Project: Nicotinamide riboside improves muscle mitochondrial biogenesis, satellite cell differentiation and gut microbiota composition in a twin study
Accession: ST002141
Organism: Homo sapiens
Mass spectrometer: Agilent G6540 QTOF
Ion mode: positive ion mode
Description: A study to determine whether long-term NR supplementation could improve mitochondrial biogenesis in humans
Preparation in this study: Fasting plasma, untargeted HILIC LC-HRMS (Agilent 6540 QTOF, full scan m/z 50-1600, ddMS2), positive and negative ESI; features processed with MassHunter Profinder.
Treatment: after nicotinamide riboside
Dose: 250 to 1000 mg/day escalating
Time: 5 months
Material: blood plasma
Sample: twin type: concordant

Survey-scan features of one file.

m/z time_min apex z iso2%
352.320 11.81 5.5e2 - -
197.127 11.81 5.3e2 - -
364.311 11.82 5.8e2 - -
313.329 11.82 5.6e2 - -
169.133 11.82 4.9e2 - -
466.376 11.82 4.5e2 - -
208.136 11.82 4.3e2 - -
288.253 11.82 3.9e2 - -
184.143 11.82 3.8e2 - -
223.217 11.83 6.3e2 - -
312.157 11.83 6.3e2 - -
239.149 11.84 1.2e3 - -
214.181 11.84 8.2e2 - -
294.208 11.84 6.6e2 - -
343.295 11.84 4.2e2 - -
152.117 11.85 6.6e2 - -
615.491 11.85 6.1e2 - -
410.347 11.85 5.9e2 - -
153.101 11.85 5.1e2 - -
484.405 11.85 5.1e2 - -
235.132 11.85 5.0e2 - -
349.294 11.86 7.2e2 - -
224.129 11.86 6.7e2 - -
172.098 11.86 4.4e2 - -
272.188 11.86 4.4e2 - -
280.261 11.86 4.1e2 - -
218.079 11.87 7.2e2 - -
127.087 11.87 6.0e2 - -
131.081 11.87 4.2e2 - -
277.199 11.88 7.4e2 - -
123.055 11.88 6.9e2 - -
256.173 11.88 5.2e2 - -
378.329 11.89 9.1e2 - -
244.264 11.89 5.5e2 - -
150.076 11.89 4.3e2 - -
708.509 11.89 4.3e2 - -
266.223 11.90 1.0e3 - -
213.145 11.90 6.2e2 - -
344.225 11.90 5.5e2 - -
166.123 11.90 4.5e2 - -
258.210 11.90 4.3e2 - -
383.398 11.90 3.8e2 - -
111.056 11.91 7.3e2 - -
251.154 11.91 5.9e2 - -
379.323 11.91 4.6e2 - -
272.225 11.91 4.6e2 - -
311.185 11.91 4.2e2 - -
211.168 11.91 4.1e2 - -
200.130 11.91 4.0e2 - -
392.287 11.92 5.1e2 - -
167.117 11.92 4.8e2 - -
392.341 11.92 4.6e2 - -
149.070 11.92 4.3e2 - -
466.376 11.93 4.3e2 - -
528.429 11.94 6.0e2 - -
114.065 11.94 6.0e2 - -
716.551 11.94 5.3e2 - -
156.105 11.94 4.9e2 - -
255.206 11.94 4.8e2 - -
170.124 11.94 4.4e2 - -
227.174 11.95 1.8e3 - -
239.152 11.95 1.1e3 - -
322.283 11.95 9.1e2 - -
272.257 11.95 4.8e2 - -
297.243 11.95 4.5e2 - -
183.149 11.95 4.5e2 - -
198.185 11.95 4.4e2 - -
169.133 11.95 4.3e2 - -
289.293 11.96 7.2e2 - -
290.285 11.96 6.2e2 - -
169.085 11.96 6.1e2 - -
211.142 11.96 5.2e2 - -
496.342 11.96 5.1e2 - -
211.173 11.96 4.6e2 - -
294.253 11.96 4.5e2 - -
604.381 11.96 4.5e2 - -
243.135 11.97 1.0e3 - -
155.117 11.97 5.5e2 - -
288.253 11.97 5.2e2 - -
243.210 11.97 5.2e2 - -
245.196 11.98 6.4e2 - -
421.352 11.98 5.0e2 - -
306.281 11.98 4.8e2 - -
542.425 11.98 4.4e2 - -
645.495 11.98 3.9e2 - -
89.060 11.99 5.3e2 - -
133.076 11.99 4.8e2 - -
138.101 11.99 4.5e2 - -
372.346 12.01 5.4e2 - -
352.322 12.01 4.7e2 - -
147.092 12.01 4.2e2 - -
410.373 12.01 4.0e2 - -
182.987 12.01 3.8e2 - -
230.176 12.02 4.8e2 - -
585.477 12.03 9.3e2 - -
156.138 12.03 6.6e2 - -
291.250 12.03 4.4e2 - -
346.131 12.03 4.2e2 - -
453.341 12.04 6.1e2 - -
92.932 12.04 5.9e2 - -
208.170 12.04 5.5e2 - -
295.228 12.04 4.0e2 - -
394.313 12.04 3.9e2 - -
586.455 12.04 3.8e2 - -
616.485 12.04 3.8e2 - -
454.372 12.05 6.5e2 - -
126.110 12.05 5.3e2 - -
268.228 12.05 4.4e2 - -
242.221 12.06 8.6e2 - -
206.191 12.06 6.2e2 - -
245.192 12.06 6.1e2 - -
210.161 12.06 5.6e2 - -
279.159 12.06 5.2e2 - -
228.157 12.06 4.9e2 - -
318.315 12.06 4.6e2 - -
125.071 12.06 3.8e2 - -
358.091 12.07 1.2e3 - -
223.217 12.07 7.6e2 - -
213.195 12.07 7.6e2 - -
440.382 12.07 5.5e2 - -
144.137 12.07 5.2e2 - -
470.390 12.07 4.7e2 - -
366.320 12.07 4.5e2 - -
150.074 12.07 4.2e2 - -
172.133 12.07 4.0e2 - -
392.291 12.08 6.5e2 - -
396.353 12.08 6.0e2 - -
665.461 12.08 5.6e2 - -
229.199 12.09 1.2e3 - -
237.233 12.09 8.9e2 - -
347.315 12.09 6.9e2 - -
484.405 12.09 5.2e2 - -
183.105 12.09 5.2e2 - -
437.376 12.09 4.6e2 - -
498.400 12.09 4.5e2 - -
124.039 12.11 6.0e2 - -
408.331 12.11 5.7e2 - -
280.239 12.11 4.8e2 - -
410.344 12.11 4.6e2 - -
300.291 12.11 4.3e2 - -
378.325 12.12 8.9e2 - -
213.138 12.12 8.2e2 - -
396.359 12.12 5.1e2 - -
272.232 12.12 4.6e2 - -
181.172 12.12 4.1e2 - -
227.175 12.13 1.8e3 - -
711.207 12.13 4.3e2 - -
379.320 12.13 3.9e2 - -
300.202 12.14 6.9e2 - -
107.070 12.14 5.1e2 - -
334.305 12.15 8.8e2 - -
111.091 12.15 6.3e2 - -
283.176 12.15 6.2e2 - -
341.358 12.15 5.7e2 - -
676.679 12.15 5.5e2 - -
410.349 12.15 4.1e2 - -
311.187 12.15 3.9e2 - -
369.348 12.15 3.8e2 - -
352.320 12.16 6.2e2 - -
197.128 12.16 6.2e2 - -
240.198 12.16 5.2e2 - -
343.298 12.16 4.6e2 - -
223.216 12.16 4.4e2 - -
170.153 12.16 3.8e2 - -
349.294 12.17 7.4e2 - -
155.118 12.17 5.5e2 - -
367.372 12.17 4.3e2 - -
323.289 12.17 4.3e2 - -
255.205 12.17 3.8e2 - -
351.327 12.18 6.9e2 - -
209.162 12.18 6.8e2 - -
508.544 12.18 4.5e2 - -
184.143 12.18 4.5e2 - -
59.060 12.18 4.4e2 - -
178.122 12.18 4.2e2 - -
364.140 12.18 4.1e2 - -
147.055 12.19 6.1e2 - -
213.144 12.20 8.9e2 - -
211.170 12.20 6.2e2 - -
306.280 12.20 5.1e2 - -
202.180 12.20 3.8e2 - -
214.181 12.21 7.4e2 - -
89.059 12.21 6.0e2 - -
312.155 12.22 7.1e2 - -
313.328 12.22 6.3e2 - -
645.494 12.22 5.5e2 - -
277.197 12.23 6.4e2 - -
253.215 12.23 4.1e2 - -
406.203 12.24 6.1e2 - -
665.465 12.24 4.7e2 - -
210.161 12.25 4.2e2 - -
394.313 12.25 4.1e2 - -
242.172 12.25 3.8e2 - -
476.307 12.25 3.8e2 - -
351.330 12.26 9.1e2 - -
251.183 12.27 5.9e2 - -
238.190 12.27 5.0e2 - -
252.208 12.27 4.8e2 - -
356.077 12.27 4.6e2 - -
453.341 12.27 4.2e2 - -
298.247 12.27 4.1e2 - -
542.431 12.27 4.0e2 - -
410.345 12.28 5.2e2 - -
294.206 12.28 5.0e2 - -
213.197 12.29 7.8e2 - -
226.122 12.29 6.1e2 - -
123.054 12.29 4.5e2 - -
121.089 12.29 4.3e2 - -
421.348 12.29 3.8e2 - -
419.315 12.30 4.2e2 - -
227.168 12.31 1.4e3 - -
358.093 12.31 9.9e2 - -
325.199 12.31 5.5e2 - -
227.209 12.31 5.1e2 - -
255.208 12.31 3.9e2 - -
245.194 12.32 8.0e2 - -
266.225 12.32 7.1e2 - -
103.050 12.32 4.9e2 - -
115.086 12.32 4.8e2 - -
169.086 12.33 4.3e2 - -
156.113 12.34 6.8e2 - -
178.124 12.34 4.3e2 - -
514.420 12.34 3.9e2 - -
392.341 12.34 3.8e2 - -
208.134 12.35 5.3e2 - -
547.401 12.35 3.9e2 - -
170.152 12.35 3.8e2 - -
422.348 12.36 7.0e2 - -
185.164 12.36 5.8e2 - -
128.107 12.36 3.8e2 - -
137.115 12.37 1.1e3 - -
243.205 12.37 8.3e2 - -
223.989 12.37 6.2e2 - -
240.197 12.37 4.2e2 - -
210.160 12.38 5.0e2 - -
126.110 12.38 4.8e2 - -
256.227 12.38 4.1e2 - -
256.174 12.39 7.3e2 - -
440.379 12.39 6.8e2 - -
112.039 12.39 4.3e2 - -
135.056 12.39 3.8e2 - -
369.349 12.41 6.6e2 - -
484.412 12.41 4.7e2 - -
240.169 12.41 4.0e2 - -
227.175 12.42 1.6e3 - -
306.278 12.43 4.1e2 - -
212.146 12.44 1.8e3 - -
547.393 12.44 5.9e2 - -
